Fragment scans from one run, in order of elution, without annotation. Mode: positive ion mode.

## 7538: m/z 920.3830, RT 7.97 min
(72.080 8)
(204.091 11)
(366.170 8)
(393.175 15)
(528.205 19)
(596.240 8)
(609.359 8)
(652.019 8)
(708.739 8)
(709.068 11)
(709.390 11)
(732.084 8)
(732.247 8)
(755.764 8)
(756.089 8)
(758.332 11)
(785.097 8)
(785.448 8)
(819.875 8)
(873.275 26)
(873.467 11)
(920.379 100)

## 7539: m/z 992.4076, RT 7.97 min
(89.873 6)
(184.084 3)
(204.089 3)
(232.247 3)
(288.113 3)
(290.199 3)
(327.171 3)
(356.091 3)
(366.173 3)
(370.131 3)
(411.155 3)
(447.782 3)
(528.221 10)
(758.347 6)
(812.359 6)
(830.330 6)
(920.260 6)
(920.396 16)
(920.507 6)
(974.402 6)
(989.936 6)
(992.405 100)

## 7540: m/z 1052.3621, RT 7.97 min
(180.092 100)
(184.082 9)
(186.086 4)
(187.055 4)
(244.310 4)
(256.233 4)
(301.814 4)
(343.249 4)
(364.789 4)
(404.307 4)
(440.295 4)
(443.921 4)
(465.197 4)
(477.155 4)
(519.607 4)
(548.931 4)
(564.299 4)
(856.203 9)
(873.275 36)
(992.418 29)
(992.573 9)
(1052.362 58)

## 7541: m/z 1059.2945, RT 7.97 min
(180.086 7)
(238.997 4)
(243.972 4)
(297.043 4)
(298.931 4)
(322.917 4)
(324.687 4)
(365.278 4)
(438.699 4)
(455.244 4)
(465.563 4)
(560.938 4)
(613.181 7)
(755.783 7)
(920.260 7)
(1041.172 7)
(1052.316 11)
(1052.549 7)
(1052.699 7)
(1052.872 7)
(1057.003 7)
(1059.285 100)

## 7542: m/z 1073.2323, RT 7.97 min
(184.084 5)
(330.351 2)
(331.220 2)
(348.429 2)
(397.251 2)
(425.297 2)
(426.783 2)
(427.712 2)
(459.395 2)
(480.140 5)
(566.207 7)
(646.194 12)
(944.216 7)
(1054.131 5)
(1059.138 5)
(1059.307 9)
(1059.436 17)
(1059.577 64)
(1059.733 53)
(1059.884 9)
(1060.026 5)
(1073.245 100)

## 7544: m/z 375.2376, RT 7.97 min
(58.065 9)
(60.087 5)
(81.016 5)
(82.068 9)
(84.087 14)
(100.079 100)
(110.065 5)
(117.105 42)
(118.093 5)
(127.093 18)
(129.103 14)
(130.057 9)
(140.074 14)
(152.077 9)
(169.104 80)
(183.116 9)
(187.122 14)
(228.185 23)
(246.198 14)
(257.124 9)
(298.153 9)
(316.159 14)

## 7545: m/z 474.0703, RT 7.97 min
(45.905 15)
(100.079 45)
(101.079 15)
(117.105 15)
(129.110 15)
(165.044 15)
(169.105 30)
(182.087 100)
(184.078 45)
(228.185 30)
(242.090 15)
(244.040 15)
(260.033 15)
(262.036 15)
(298.149 15)
(305.193 15)
(309.290 15)
(316.169 15)
(354.234 15)
(375.245 78)
(376.079 45)
(394.109 60)

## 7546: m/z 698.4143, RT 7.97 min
(46.068 5)
(70.067 5)
(72.056 5)
(182.085 5)
(184.084 5)
(195.121 5)
(213.123 9)
(217.091 5)
(222.036 5)
(254.158 5)
(255.058 5)
(286.840 5)
(304.810 5)
(310.188 19)
(369.140 5)
(376.087 5)
(394.106 9)
(407.246 14)
(411.987 5)
(504.296 60)
(601.371 9)
(698.420 100)

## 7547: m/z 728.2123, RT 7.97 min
(70.066 16)
(98.870 16)
(114.146 16)
(162.078 16)
(186.084 16)
(201.076 16)
(211.023 16)
(227.125 16)
(286.881 16)
(309.099 16)
(310.178 16)
(322.280 16)
(404.234 16)
(409.105 16)
(409.867 16)
(466.115 16)
(468.792 16)
(473.438 16)
(504.309 32)
(599.188 47)
(698.420 100)
(710.188 32)

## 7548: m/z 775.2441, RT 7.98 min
(174.165 33)
(177.036 67)
(231.051 33)
(274.113 67)
(276.146 100)
(306.046 33)
(355.089 67)
(373.769 33)
(421.091 33)
(428.046 33)
(430.985 33)
(445.305 33)
(449.196 33)
(456.108 33)
(469.173 33)
(477.170 33)
(484.133 100)
(550.160 67)
(646.194 67)
(721.211 67)
(728.252 67)
(757.248 100)

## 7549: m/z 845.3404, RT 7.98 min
(86.097 3)
(180.094 100)
(184.080 5)
(200.113 2)
(243.143 2)
(252.950 2)
(312.134 2)
(331.153 2)
(341.184 2)
(345.032 2)
(355.076 2)
(381.217 2)
(484.139 3)
(652.360 3)
(774.880 3)
(775.072 3)
(775.225 6)
(775.397 3)
(820.036 3)
(820.414 3)
(840.233 3)
(845.349 6)

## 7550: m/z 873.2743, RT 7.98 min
(72.082 8)
(180.099 15)
(227.074 4)
(230.093 4)
(262.999 4)
(305.942 4)
(317.177 4)
(367.163 4)
(475.115 8)
(508.259 8)
(677.136 8)
(723.209 8)
(726.194 8)
(744.241 15)
(775.060 8)
(775.229 8)
(775.573 8)
(798.253 19)
(845.447 15)
(845.721 8)
(855.221 11)
(873.275 100)

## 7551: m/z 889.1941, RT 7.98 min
(288.127 47)
(316.119 70)
(387.173 100)
(713.142 47)
(873.280 72)
(873.583 47)
(873.799 35)
(886.411 35)
(886.733 35)

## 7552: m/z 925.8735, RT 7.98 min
(120.083 4)
(236.243 1)
(245.060 1)
(252.146 1)
(276.127 1)
(338.120 1)
(387.165 1)
(438.175 1)
(446.727 1)
(450.209 1)
(464.654 1)
(486.217 1)
(488.742 1)
(801.862 3)
(854.477 3)
(886.398 3)
(888.818 9)
(889.162 100)
(889.493 50)
(889.828 7)
(908.120 3)
(925.879 12)

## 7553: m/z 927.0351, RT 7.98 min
(72.082 41)
(184.080 21)
(652.026 31)
(652.360 41)
(652.691 21)
(675.718 41)
(676.047 41)
(676.390 21)
(708.746 31)
(709.091 21)
(709.405 31)
(755.413 51)
(755.753 97)
(756.108 31)
(785.109 92)
(785.444 100)
(785.782 31)
(804.443 41)
(827.789 31)
(851.481 31)
(882.148 31)
(925.486 41)

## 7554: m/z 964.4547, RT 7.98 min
(491.910 33)
(554.341 33)
(617.196 33)
(623.153 33)
(633.209 33)
(634.798 33)
(635.840 67)
(652.023 67)
(657.067 33)
(738.085 67)
(755.768 67)
(756.085 67)
(785.109 67)
(785.424 67)
(893.152 67)
(898.325 67)
(913.443 67)
(927.132 100)
(927.252 67)
(932.923 67)
(959.117 100)
(961.216 67)

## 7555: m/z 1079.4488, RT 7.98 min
(174.965 11)
(184.076 11)
(195.235 11)
(214.080 11)
(279.751 11)
(383.314 11)
(384.192 11)
(387.272 11)
(411.696 11)
(438.178 11)
(497.559 11)
(508.306 11)
(516.223 23)
(523.490 23)
(528.215 46)
(565.575 11)
(583.088 11)
(738.665 11)
(740.175 11)
(932.502 23)
(964.513 23)
(1079.460 100)

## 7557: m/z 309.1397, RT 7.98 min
(41.043 5)
(58.994 11)
(60.007 5)
(76.024 100)
(77.029 16)
(84.046 27)
(85.054 11)
(97.032 5)
(99.910 5)
(116.023 11)
(117.017 11)
(130.054 27)
(145.020 11)
(162.030 16)
(163.037 11)
(180.060 11)
(192.070 11)
(208.071 16)
(210.081 11)
(225.096 11)
(228.096 11)
(273.113 11)

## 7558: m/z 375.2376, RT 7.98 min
(58.066 5)
(60.083 6)
(82.066 3)
(84.083 2)
(85.053 1)
(100.079 44)
(102.059 1)
(110.065 1)
(117.106 30)
(127.093 6)
(129.106 3)
(140.079 1)
(152.075 2)
(169.104 26)
(183.116 2)
(187.113 6)
(195.129 1)
(228.179 19)
(246.187 6)
(298.158 1)
(316.164 3)
(375.237 100)

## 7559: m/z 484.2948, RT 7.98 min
(58.070 5)
(84.085 5)
(100.079 13)
(117.103 9)
(130.054 5)
(146.988 2)
(152.070 2)
(155.090 5)
(169.113 7)
(177.042 9)
(179.049 2)
(184.078 2)
(187.103 2)
(209.007 2)
(211.025 2)
(228.176 11)
(231.054 5)
(246.194 9)
(351.257 12)
(355.089 13)
(375.243 80)
(484.291 100)

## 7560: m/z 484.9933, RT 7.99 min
(70.070 20)
(72.079 20)
(90.949 20)
(97.033 100)
(102.057 40)
(112.030 20)
(117.059 20)
(130.046 20)
(130.826 20)
(177.040 20)
(178.035 40)
(184.086 40)
(206.059 20)
(218.254 20)
(219.214 20)
(227.068 20)
(236.032 40)
(258.928 40)
(355.095 40)
(356.096 40)
(357.137 40)
(410.107 40)

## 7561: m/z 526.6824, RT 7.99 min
(41.016 6)
(72.083 6)
(132.047 12)
(136.063 6)
(149.047 3)
(151.064 3)
(163.067 3)
(171.070 6)
(177.035 3)
(180.092 100)
(181.102 6)
(184.078 3)
(206.053 6)
(231.058 6)
(241.087 6)
(311.141 6)
(390.149 6)
(409.100 9)
(410.067 6)
(412.044 6)
(485.303 9)
(510.019 6)

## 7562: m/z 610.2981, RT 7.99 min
(44.051 20)
(60.045 40)
(70.062 20)
(89.083 20)
(106.999 20)
(180.092 60)
(184.074 60)
(198.138 20)
(204.073 20)
(209.090 20)
(210.106 20)
(211.105 20)
(221.081 20)
(229.141 20)
(243.018 20)
(245.060 20)
(253.959 20)
(258.910 20)
(281.067 80)
(355.087 100)
(452.185 40)
(601.285 80)

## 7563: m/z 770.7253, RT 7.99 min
(60.047 27)
(86.097 53)
(120.082 66)
(121.085 27)
(209.141 13)
(239.099 13)
(276.155 27)
(286.217 13)
(321.136 27)
(355.084 27)
(449.207 27)
(450.206 40)
(509.279 27)
(514.943 100)
(515.285 53)
(544.278 27)
(549.270 27)
(594.313 27)
(601.278 27)
(658.855 27)
(673.123 40)
(723.371 27)

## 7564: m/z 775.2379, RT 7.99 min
(43.926 30)
(72.081 30)
(84.046 30)
(86.094 30)
(88.950 30)
(104.052 30)
(165.110 15)
(166.058 15)
(174.055 15)
(177.038 15)
(184.074 15)
(274.103 30)
(348.085 30)
(449.202 30)
(484.133 75)
(514.943 30)
(550.147 30)
(757.260 30)
(768.233 30)
(770.396 30)
(771.898 45)
(775.248 100)

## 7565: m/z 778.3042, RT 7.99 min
(44.051 24)
(70.068 24)
(72.083 35)
(84.086 24)
(86.102 24)
(101.075 24)
(244.104 24)
(373.157 24)
(406.157 24)
(429.228 24)
(502.175 24)
(560.067 24)
(560.330 24)
(582.321 24)
(659.400 24)
(687.938 24)
(768.229 35)
(774.900 35)
(775.068 24)
(775.248 24)
(775.401 24)
(778.299 100)

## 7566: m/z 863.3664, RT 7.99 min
(72.080 29)
(271.150 17)
(399.225 17)
(652.030 29)
(652.378 23)
(669.904 17)
(675.703 70)
(676.040 41)
(676.387 17)
(708.731 53)
(709.064 32)
(709.416 17)
(731.722 17)
(732.068 17)
(738.073 29)
(755.424 29)
(755.756 100)
(756.081 23)
(775.064 23)
(785.779 23)
(804.451 23)
(851.477 23)

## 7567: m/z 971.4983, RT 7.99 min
(652.371 18)
(675.711 22)
(676.043 31)
(708.731 49)
(709.072 55)
(709.412 23)
(732.076 16)
(737.734 15)
(738.073 21)
(755.424 43)
(755.756 100)
(756.093 41)
(761.764 14)
(785.101 62)
(785.432 60)
(785.771 35)
(786.102 22)
(804.447 24)
(851.469 19)
(851.817 16)
(875.482 17)
(967.242 24)

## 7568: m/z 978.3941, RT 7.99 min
(78.991 4)
(97.027 4)
(167.088 4)
(184.076 4)
(204.097 5)
(231.073 4)
(415.171 7)
(451.185 5)
(528.221 9)
(709.057 5)
(732.084 5)
(738.066 7)
(755.753 5)
(785.093 5)
(785.432 5)
(785.779 9)
(816.357 7)
(971.434 7)
(971.662 92)
(971.767 11)
(971.920 5)
(978.402 100)

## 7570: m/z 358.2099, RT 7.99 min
(56.979 33)
(68.988 33)
(70.067 33)
(81.071 33)
(84.048 33)
(97.027 33)
(98.990 67)
(109.028 67)
(127.044 100)
(129.106 33)
(136.066 33)
(136.962 33)
(162.062 33)
(183.160 100)
(184.078 67)
(207.016 67)
(218.946 100)
(225.014 33)
(240.300 33)
(244.927 33)
(262.247 33)
(341.106 100)

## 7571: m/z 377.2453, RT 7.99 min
(58.065 11)
(60.083 5)
(63.920 5)
(84.087 11)
(85.053 5)
(100.077 35)
(101.088 16)
(102.081 16)
(104.111 5)
(117.106 16)
(118.112 11)
(119.113 11)
(127.096 11)
(128.096 16)
(169.100 11)
(170.105 16)
(187.114 11)
(189.119 16)
(229.184 11)
(230.183 11)
(318.171 11)
(377.246 100)

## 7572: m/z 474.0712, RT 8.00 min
(70.067 12)
(97.052 23)
(100.078 12)
(102.095 12)
(182.083 95)
(183.069 12)
(184.078 12)
(187.036 12)
(214.191 12)
(224.089 12)
(239.967 12)
(257.054 12)
(262.047 12)
(264.116 12)
(265.051 12)
(272.217 12)
(278.103 35)
(289.013 12)
(376.092 47)
(376.237 47)
(377.230 47)
(394.094 100)

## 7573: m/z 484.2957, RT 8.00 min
(58.065 1)
(59.048 1)
(72.048 1)
(84.086 3)
(112.055 1)
(128.110 1)
(130.052 1)
(155.074 1)
(176.006 1)
(177.038 3)
(178.194 1)
(179.048 1)
(179.158 1)
(182.077 1)
(184.082 1)
(209.011 3)
(231.049 3)
(235.044 2)
(351.246 6)
(355.089 7)
(369.253 3)
(484.294 100)

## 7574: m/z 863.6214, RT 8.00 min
(72.083 47)
(200.107 19)
(484.297 34)
(652.026 86)
(652.363 82)
(652.694 19)
(675.714 51)
(676.043 53)
(708.734 55)
(709.071 100)
(709.389 19)
(731.737 24)
(732.075 50)
(737.748 28)
(738.088 19)
(755.423 26)
(755.756 42)
(756.092 32)
(785.096 28)
(785.435 45)
(785.774 28)
(804.443 31)

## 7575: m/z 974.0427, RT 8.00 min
(652.033 7)
(652.697 4)
(675.718 7)
(676.039 10)
(676.383 6)
(709.052 6)
(738.096 6)
(755.752 21)
(756.092 10)
(785.439 10)
(785.778 7)
(804.777 6)
(902.668 6)
(902.824 7)
(903.015 6)
(941.013 7)
(971.674 7)
(971.797 45)
(971.911 31)
(972.047 38)
(972.169 6)
(974.046 100)

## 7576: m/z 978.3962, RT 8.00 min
(108.903 3)
(184.084 3)
(204.097 6)
(248.094 3)
(331.130 3)
(356.117 3)
(366.137 4)
(397.141 3)
(415.168 4)
(451.193 5)
(528.205 16)
(755.740 5)
(816.312 9)
(971.793 12)
(972.165 4)
(974.037 6)
(974.164 10)
(974.300 59)
(974.414 48)
(974.559 6)
(974.660 4)
(978.393 100)

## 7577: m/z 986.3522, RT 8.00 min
(60.892 10)
(136.074 10)
(214.969 10)
(281.015 10)
(528.198 10)
(547.831 5)
(548.647 5)
(550.868 5)
(556.795 5)
(558.325 5)
(561.307 5)
(562.653 5)
(968.356 10)
(974.041 10)
(974.169 10)
(974.291 15)
(974.440 10)
(974.541 10)
(976.424 10)
(978.388 20)
(982.498 10)
(986.366 100)

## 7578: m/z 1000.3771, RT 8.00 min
(86.095 10)
(260.711 10)
(489.902 10)
(512.879 5)
(513.063 5)
(514.611 5)
(524.774 5)
(532.736 10)
(536.109 5)
(693.559 10)
(709.251 10)
(895.988 10)
(909.009 10)
(925.228 10)
(974.287 10)
(974.423 10)
(974.559 10)
(986.357 19)
(986.547 19)
(986.789 14)
(987.028 10)
(1000.385 100)

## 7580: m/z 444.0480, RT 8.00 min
(70.067 2)
(73.030 2)
(86.100 5)
(110.034 2)
(135.033 7)
(136.066 5)
(152.064 100)
(184.080 5)
(198.082 2)
(222.040 2)
(229.935 2)
(248.085 2)
(264.110 2)
(266.066 2)
(277.036 2)
(282.163 2)
(291.316 2)
(346.074 7)
(366.267 2)
(366.877 2)
(395.133 2)
(412.974 2)

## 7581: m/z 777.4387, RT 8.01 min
(44.051 100)
(72.085 51)
(84.048 30)
(101.073 41)
(102.058 51)
(129.070 30)
(133.066 41)
(152.063 30)
(159.082 30)
(200.115 30)
(227.072 30)
(311.181 30)
(316.129 51)
(387.161 57)
(429.230 30)
(652.029 41)
(652.378 30)
(670.387 30)
(675.714 41)
(676.039 51)
(709.071 30)
(738.080 30)

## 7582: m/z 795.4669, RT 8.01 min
(70.068 40)
(184.080 100)
(204.089 40)
(285.830 40)
(287.147 20)
(297.741 20)
(375.201 20)
(393.013 20)
(400.206 20)
(402.424 20)
(402.999 20)
(405.758 20)
(407.251 40)
(413.223 20)
(416.205 20)
(422.906 20)
(425.225 20)
(601.367 100)
(655.368 40)
(711.281 40)
(777.307 40)
(793.415 40)

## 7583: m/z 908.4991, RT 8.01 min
(70.066 3)
(184.086 3)
(186.813 1)
(194.765 1)
(200.017 1)
(204.095 3)
(206.798 1)
(255.100 1)
(266.174 1)
(267.793 3)
(272.025 1)
(287.157 1)
(293.700 1)
(483.255 3)
(484.578 1)
(487.727 1)
(492.350 1)
(512.249 1)
(522.468 3)
(795.463 4)
(865.443 3)
(908.492 100)

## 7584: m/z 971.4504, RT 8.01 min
(652.022 23)
(675.703 43)
(676.039 37)
(708.731 68)
(709.068 58)
(709.401 32)
(731.729 21)
(732.068 18)
(737.748 28)
(738.088 20)
(755.416 65)
(755.760 60)
(756.088 37)
(785.100 71)
(785.435 100)
(785.774 39)
(804.443 20)
(851.792 18)
(941.022 26)
(967.001 16)
(967.255 23)
(969.310 16)

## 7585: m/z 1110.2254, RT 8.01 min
(708.734 9)
(755.431 12)
(755.748 9)
(785.112 12)
(785.447 12)
(785.774 9)
(804.443 9)
(971.403 21)
(971.547 100)
(971.661 33)
(971.793 12)
(971.924 9)
(1013.567 9)
(1043.589 9)
(1057.798 12)
(1083.008 24)
(1083.221 40)
(1083.415 15)
(1083.600 12)
(1097.225 15)
(1097.416 12)
(1097.612 20)

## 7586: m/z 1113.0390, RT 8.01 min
(65.015 4)
(165.072 4)
(184.084 4)
(403.332 4)
(422.190 4)
(454.824 4)
(915.899 4)
(991.063 4)
(1069.380 4)
(1083.137 4)
(1106.901 4)
(1109.184 4)
(1109.615 4)
(1109.751 4)
(1109.905 6)
(1110.055 39)
(1110.181 97)
(1110.331 75)
(1110.476 100)
(1110.631 49)
(1110.771 22)
(1110.917 4)

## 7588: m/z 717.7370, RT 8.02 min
(129.106 3)
(148.068 3)
(172.972 2)
(184.078 3)
(186.020 2)
(186.868 2)
(204.055 2)
(219.830 2)
(226.139 2)
(227.112 3)
(234.747 2)
(234.983 2)
(240.110 2)
(251.827 3)
(252.204 2)
(389.693 3)
(421.474 3)
(603.454 3)
(711.723 5)
(712.076 5)
(715.519 3)
(717.735 100)

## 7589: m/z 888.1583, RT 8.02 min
(56.053 8)
(72.083 8)
(166.925 4)
(169.076 4)
(179.054 8)
(184.078 8)
(187.036 4)
(188.112 4)
(200.105 4)
(205.936 4)
(210.101 4)
(280.734 8)
(308.109 96)
(384.167 8)
(469.388 8)
(712.121 83)
(717.735 100)
(718.070 61)
(785.565 8)
(790.117 8)
(826.196 8)
(888.155 21)

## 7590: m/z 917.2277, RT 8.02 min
(169.138 20)
(184.084 20)
(227.905 10)
(236.284 10)
(240.104 10)
(272.090 10)
(280.810 10)
(283.184 10)
(308.099 20)
(497.505 10)
(611.174 20)
(614.204 29)
(659.407 20)
(712.136 20)
(726.170 20)
(756.548 20)
(788.202 29)
(819.033 20)
(855.228 49)
(888.139 20)
(899.247 20)
(917.234 100)

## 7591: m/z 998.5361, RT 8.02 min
(184.080 2)
(261.249 1)
(293.678 2)
(361.433 1)
(365.237 1)
(366.151 1)
(366.336 1)
(366.885 1)
(368.338 2)
(409.221 2)
(590.758 2)
(688.324 2)
(707.867 2)
(720.252 2)
(755.767 2)
(882.786 2)
(917.524 2)
(963.975 2)
(974.546 2)
(985.267 2)
(995.426 2)
(998.536 100)

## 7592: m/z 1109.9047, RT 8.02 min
(156.069 2)
(184.084 3)
(248.940 2)
(281.901 2)
(318.116 2)
(613.159 2)
(699.341 2)
(828.136 2)
(979.048 2)
(983.556 2)
(997.662 2)
(998.550 4)
(998.878 4)
(999.216 2)
(1019.589 2)
(1083.401 2)
(1097.011 2)
(1102.314 2)
(1104.074 2)
(1105.041 2)
(1106.910 3)
(1109.910 100)

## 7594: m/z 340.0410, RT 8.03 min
(60.083 2)
(71.075 4)
(86.098 53)
(104.111 8)
(125.008 2)
(130.052 2)
(162.943 2)
(181.070 2)
(182.089 2)
(183.164 2)
(184.078 4)
(185.076 2)
(200.909 2)
(218.923 9)
(222.980 2)
(236.937 8)
(244.945 3)
(262.133 2)
(262.953 100)
(280.961 12)
(322.028 18)
(340.043 6)

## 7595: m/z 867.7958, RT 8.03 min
(132.828 3)
(212.115 3)
(230.125 1)
(262.948 4)
(284.932 1)
(285.908 1)
(286.345 1)
(290.841 1)
(297.115 1)
(300.061 1)
(316.149 3)
(322.033 3)
(343.017 3)
(486.247 3)
(790.907 3)
(832.457 3)
(832.785 4)
(861.780 4)
(862.134 3)
(864.472 3)
(865.120 4)
(867.789 100)

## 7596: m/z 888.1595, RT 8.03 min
(43.947 10)
(86.102 10)
(184.089 10)
(204.083 10)
(222.112 14)
(226.086 5)
(246.772 10)
(308.104 100)
(373.182 10)
(443.444 10)
(472.270 10)
(547.233 10)
(583.074 10)
(712.121 51)
(790.066 10)
(839.454 10)
(854.649 10)
(867.462 14)
(867.805 19)
(868.132 14)
(870.395 10)
(871.336 10)

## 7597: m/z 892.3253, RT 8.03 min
(84.047 67)
(95.997 67)
(204.091 67)
(206.033 33)
(212.100 33)
(215.854 33)
(233.109 67)
(279.119 33)
(284.114 33)
(290.125 33)
(308.109 67)
(702.455 67)
(708.285 100)
(811.553 67)
(817.349 67)
(860.130 67)
(867.921 67)
(868.033 67)
(868.141 100)
(886.117 67)
(886.807 67)
(888.273 67)

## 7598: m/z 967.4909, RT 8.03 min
(84.109 13)
(261.019 7)
(261.728 7)
(272.779 7)
(455.112 13)
(496.897 7)
(503.782 7)
(539.978 7)
(558.238 7)
(586.911 13)
(869.847 13)
(892.336 20)
(892.508 20)
(908.166 13)
(908.839 20)
(909.161 13)
(958.489 13)
(962.985 20)
(963.237 65)
(963.504 26)
(963.713 13)
(967.495 100)

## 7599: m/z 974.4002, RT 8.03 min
(180.092 100)
(785.762 1)
(967.495 1)
(974.414 68)

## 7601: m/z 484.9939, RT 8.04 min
(58.068 13)
(84.081 32)
(85.086 25)
(97.032 100)
(131.979 13)
(177.038 13)
(227.089 19)
(258.930 13)
(351.252 19)
(352.259 65)
(369.253 13)
(370.269 19)

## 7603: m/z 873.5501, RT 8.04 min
(61.012 100)
(97.030 100)
(167.105 50)
(173.876 50)
(184.080 50)
(186.082 50)
(195.207 100)
(204.093 100)
(204.780 50)
(208.045 50)
(209.784 50)
(321.254 50)
(335.145 50)
(351.183 100)
(407.941 50)
(423.739 50)
(476.228 50)
(476.513 50)
(508.192 100)
(572.521 100)
(627.025 100)
(757.492 100)

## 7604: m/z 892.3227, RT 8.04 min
(70.068 2)
(86.099 2)
(184.078 2)
(204.091 1)
(222.066 1)
(223.066 1)
(224.003 1)
(224.247 1)
(280.278 1)
(300.346 1)
(305.753 1)
(308.971 1)
(313.165 1)
(336.180 1)
(341.860 1)
(708.282 2)
(731.471 2)
(811.982 2)
(834.697 2)
(873.553 2)
(886.448 2)
(892.324 100)

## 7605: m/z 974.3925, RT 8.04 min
(70.067 2)
(180.096 100)
(206.770 2)
(300.178 2)
(700.219 2)
(709.068 2)
(823.911 2)
(872.968 2)
(892.320 3)
(922.674 2)
(938.774 2)
(949.513 2)
(949.751 2)
(950.007 2)
(950.254 2)
(950.522 2)
(950.756 2)
(971.377 2)
(972.030 2)
(972.179 2)
(972.297 3)
(974.406 81)

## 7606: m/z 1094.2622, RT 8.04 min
(180.096 7)
(273.104 4)
(326.711 4)
(381.124 2)
(402.464 4)
(532.974 2)
(543.354 2)
(545.410 2)
(613.194 4)
(729.580 4)
(747.884 4)
(956.520 4)
(974.178 7)
(974.283 11)
(974.415 46)
(974.533 18)
(974.665 16)
(974.801 4)
(974.932 4)
(1060.003 4)
(1090.904 4)
(1094.253 100)

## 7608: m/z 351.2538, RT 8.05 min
(54.925 21)
(84.085 25)
(88.033 25)
(123.060 25)
(136.938 25)
(144.032 25)
(147.044 25)
(171.046 25)
(188.092 25)
(200.037 25)
(222.900 21)
(224.963 21)
(229.086 21)
(234.904 21)
(235.096 21)
(236.056 21)
(240.169 25)
(320.122 25)
(325.338 25)
(330.397 25)
(333.172 25)
(351.249 100)

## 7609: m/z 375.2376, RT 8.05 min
(58.065 14)
(60.084 7)
(74.012 2)
(82.065 5)
(84.086 5)
(85.058 2)
(86.097 2)
(100.077 37)
(110.060 5)
(117.106 21)
(127.094 4)
(148.065 4)
(152.076 4)
(169.104 20)
(187.116 5)
(228.183 39)
(246.196 10)
(257.118 4)
(271.138 4)
(299.135 4)
(316.166 4)
(375.240 100)

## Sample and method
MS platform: ABI Sciex 6600 TripleTOF
Run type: pooled QC
This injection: chromatography: Reversed phase; ACQUITY UPLC BEH Amide (100 x 2.1mm,1.7um); material: Breast cancer cells; treatment: quality control; sample source: MCF-7 cell
Dataset: Untargeted metabolomic profile in control and YEATS4 knockdown MCF-7 cells
